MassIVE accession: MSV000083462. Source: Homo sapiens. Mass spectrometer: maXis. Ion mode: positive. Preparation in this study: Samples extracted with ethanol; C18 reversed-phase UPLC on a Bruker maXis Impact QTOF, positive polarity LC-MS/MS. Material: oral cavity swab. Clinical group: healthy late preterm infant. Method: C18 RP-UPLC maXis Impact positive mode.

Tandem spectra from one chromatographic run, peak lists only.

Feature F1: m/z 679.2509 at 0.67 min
mz & rel. int. \\
337.104 & 46 \\
338.110 & 12 \\
365.136 & 100 \\
366.139 & 22 \\

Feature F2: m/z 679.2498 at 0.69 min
mz & rel. int. \\
337.104 & 48 \\
338.109 & 12 \\
365.137 & 100 \\
366.141 & 23 \\
367.143 & 4 \\

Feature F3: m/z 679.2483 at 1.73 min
mz & rel. int. \\
337.105 & 48 \\
338.107 & 8 \\
365.135 & 100 \\
366.140 & 22 \\
367.141 & 3 \\

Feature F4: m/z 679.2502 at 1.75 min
mz & rel. int. \\
337.104 & 55 \\
338.107 & 9 \\
365.136 & 100 \\
366.138 & 29 \\

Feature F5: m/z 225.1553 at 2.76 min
mz & rel. int. \\
95.059 & 14 \\
96.068 & 32 \\
105.033 & 15 \\
109.075 & 19 \\
117.073 & 5 \\
149.061 & 10 \\
179.152 & 26 \\
180.153 & 10 \\
197.011 & 7 \\
205.139 & 7 \\
207.149 & 100 \\
208.153 & 22 \\
215.024 & 5 \\
225.159 & 29 \\

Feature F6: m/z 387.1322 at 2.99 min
mz & rel. int. \\
195.031 & 5 \\
213.043 & 31 \\
214.046 & 3 \\
231.054 & 100 \\
232.058 & 6 \\
249.064 & 88 \\
250.068 & 6 \\
267.074 & 3 \\
387.132 & 4 \\

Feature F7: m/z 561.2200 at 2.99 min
mz & rel. int. \\
213.043 & 9 \\
231.053 & 39 \\
249.064 & 72 \\
250.067 & 5 \\
387.132 & 100 \\
388.135 & 17 \\
389.137 & 4 \\
405.142 & 5 \\

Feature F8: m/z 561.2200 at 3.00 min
mz & rel. int. \\
213.043 & 9 \\
231.054 & 41 \\
249.064 & 84 \\
250.068 & 7 \\
337.104 & 8 \\
387.132 & 100 \\
388.135 & 19 \\
389.134 & 4 \\
405.143 & 6 \\

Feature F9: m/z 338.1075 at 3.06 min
mz & rel. int. \\
105.034 & 34 \\
163.077 & 15 \\
179.001 & 14 \\
215.021 & 17 \\
217.073 & 18 \\
219.149 & 29 \\
235.087 & 19 \\
237.158 & 32 \\
338.104 & 100 \\

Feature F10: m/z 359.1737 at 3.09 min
mz & rel. int. \\
105.033 & 63 \\
163.075 & 72 \\
164.079 & 11 \\
181.051 & 8 \\
189.090 & 4 \\
199.063 & 19 \\
215.058 & 10 \\
217.075 & 79 \\
218.079 & 8 \\
233.069 & 23 \\
235.085 & 100 \\
236.091 & 7 \\
239.078 & 4 \\
359.173 & 5 \\

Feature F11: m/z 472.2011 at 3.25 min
mz & rel. int. \\
105.035 & 3 \\
149.061 & 3 \\
158.084 & 8 \\
171.092 & 8 \\
229.074 & 4 \\
247.084 & 7 \\
275.079 & 17 \\
293.092 & 6 \\
390.227 & 7 \\
408.240 & 5 \\
454.190 & 46 \\
455.188 & 14 \\
456.189 & 5 \\
472.202 & 100 \\

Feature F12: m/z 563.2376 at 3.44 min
mz & rel. int. \\
245.070 & 10 \\
247.094 & 6 \\
263.081 & 21 \\
301.097 & 32 \\
302.100 & 3 \\
319.107 & 100 \\
320.110 & 13 \\
337.107 & 3 \\
563.240 & 8 \\

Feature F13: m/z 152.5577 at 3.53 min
mz & rel. int. \\
79.056 & 30 \\
91.053 & 30 \\
97.966 & 37 \\
115.978 & 73 \\
133.991 & 36 \\
139.007 & 100 \\
143.003 & 38 \\

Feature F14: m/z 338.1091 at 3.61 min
mz & rel. int. \\
105.035 & 15 \\
107.050 & 30 \\
139.074 & 10 \\
153.055 & 9 \\
167.070 & 39 \\
215.032 & 12 \\
293.070 & 13 \\
293.224 & 11 \\
303.208 & 36 \\
321.219 & 100 \\
322.224 & 16 \\
336.189 & 10 \\
336.219 & 10 \\
338.109 & 78 \\

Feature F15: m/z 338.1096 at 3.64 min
mz & rel. int. \\
123.081 & 14 \\
163.077 & 13 \\
170.059 & 14 \\
231.094 & 18 \\
267.158 & 20 \\
303.210 & 15 \\
318.209 & 22 \\
321.219 & 52 \\
336.212 & 23 \\
338.109 & 100 \\

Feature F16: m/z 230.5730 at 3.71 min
mz & rel. int. \\
77.039 & 8 \\
95.049 & 13 \\
105.034 & 100 \\
106.038 & 10 \\
149.061 & 50 \\
150.064 & 7 \\
160.993 & 14 \\
163.029 & 6 \\
179.002 & 32 \\
181.038 & 4 \\
197.013 & 60 \\
198.017 & 6 \\
215.024 & 88 \\
216.028 & 7 \\

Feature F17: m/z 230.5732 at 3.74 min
mz & rel. int. \\
77.039 & 7 \\
95.049 & 12 \\
105.034 & 100 \\
106.037 & 9 \\
149.060 & 47 \\
150.064 & 7 \\
160.992 & 14 \\
163.030 & 5 \\
179.003 & 31 \\
181.040 & 4 \\
197.013 & 59 \\
198.017 & 4 \\
215.024 & 91 \\
216.027 & 6 \\

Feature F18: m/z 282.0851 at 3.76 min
mz & rel. int. \\
77.038 & 12 \\
105.033 & 98 \\
106.038 & 9 \\
149.023 & 12 \\
149.062 & 38 \\
150.983 & 5 \\
160.994 & 14 \\
179.003 & 28 \\
197.012 & 66 \\
215.023 & 100 \\
216.027 & 14 \\
217.025 & 5 \\
233.033 & 7 \\
267.058 & 14 \\

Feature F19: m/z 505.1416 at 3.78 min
mz & rel. int. \\
160.991 & 11 \\
179.002 & 22 \\
181.051 & 12 \\
197.011 & 19 \\
215.024 & 62 \\
233.081 & 12 \\
249.047 & 11 \\
267.054 & 56 \\
285.067 & 100 \\
293.139 & 11 \\
295.052 & 73 \\
296.060 & 15 \\
313.059 & 52 \\
314.064 & 11 \\

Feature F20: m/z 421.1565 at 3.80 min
mz & rel. int. \\
105.034 & 14 \\
149.061 & 31 \\
167.070 & 5 \\
180.989 & 13 \\
211.064 & 10 \\
211.098 & 4 \\
217.070 & 4 \\
229.076 & 34 \\
230.080 & 5 \\
247.087 & 100 \\
248.090 & 8 \\
285.065 & 5 \\
301.100 & 4 \\
421.154 & 12 \\

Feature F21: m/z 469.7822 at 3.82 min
mz & rel. int. \\
89.060 & 100 \\
133.087 & 99 \\
166.089 & 15 \\
177.114 & 32 \\
233.081 & 19 \\
240.114 & 15 \\
251.082 & 19 \\
261.109 & 37 \\
262.119 & 18 \\
285.068 & 14 \\
301.096 & 14 \\
447.232 & 16 \\
467.225 & 19 \\
467.263 & 40 \\

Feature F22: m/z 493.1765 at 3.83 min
mz & rel. int. \\
197.014 & 8 \\
215.024 & 20 \\
245.070 & 9 \\
263.084 & 21 \\
267.056 & 23 \\
281.138 & 8 \\
283.087 & 21 \\
283.152 & 9 \\
285.063 & 30 \\
301.097 & 100 \\
302.100 & 17 \\
303.032 & 12 \\
319.111 & 28 \\
321.091 & 7 \\

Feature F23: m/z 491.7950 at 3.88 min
mz & rel. int. \\
89.059 & 67 \\
133.087 & 100 \\
144.076 & 32 \\
149.061 & 17 \\
177.113 & 42 \\
215.025 & 29 \\
218.099 & 21 \\
221.144 & 17 \\
233.076 & 21 \\
267.056 & 26 \\
285.067 & 23 \\
301.094 & 17 \\
385.049 & 27 \\
489.271 & 29 \\

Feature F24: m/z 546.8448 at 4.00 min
mz & rel. int. \\
89.061 & 6 \\
133.088 & 8 \\
177.114 & 5 \\
233.080 & 14 \\
234.081 & 3 \\
337.107 & 100 \\
338.111 & 20 \\
339.112 & 3 \\

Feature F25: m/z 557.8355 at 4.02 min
mz & rel. int. \\
89.060 & 56 \\
133.087 & 94 \\
144.076 & 19 \\
149.059 & 33 \\
166.093 & 14 \\
177.113 & 46 \\
221.141 & 19 \\
241.068 & 17 \\
259.088 & 70 \\
277.100 & 100 \\
337.106 & 17 \\
389.091 & 13 \\
555.197 & 31 \\
556.196 & 15 \\

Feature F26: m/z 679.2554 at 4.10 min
mz & rel. int. \\
337.107 & 59 \\
338.111 & 14 \\
365.139 & 100 \\
365.198 & 4 \\
366.143 & 25 \\
367.145 & 4 \\
391.089 & 3 \\
633.226 & 3 \\

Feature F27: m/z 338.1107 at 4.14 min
mz & rel. int. \\
105.036 & 28 \\
111.081 & 9 \\
215.023 & 38 \\
336.191 & 15 \\
338.109 & 100 \\

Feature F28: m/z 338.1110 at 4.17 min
mz & rel. int. \\
95.052 & 18 \\
107.050 & 16 \\
149.058 & 26 \\
197.014 & 27 \\
215.026 & 38 \\
336.207 & 20 \\
338.110 & 100 \\

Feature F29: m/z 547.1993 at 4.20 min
mz & rel. int. \\
233.081 & 15 \\
337.108 & 100 \\
338.112 & 20 \\

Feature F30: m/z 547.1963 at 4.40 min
mz & rel. int. \\
233.081 & 10 \\
337.108 & 100 \\
338.111 & 20 \\
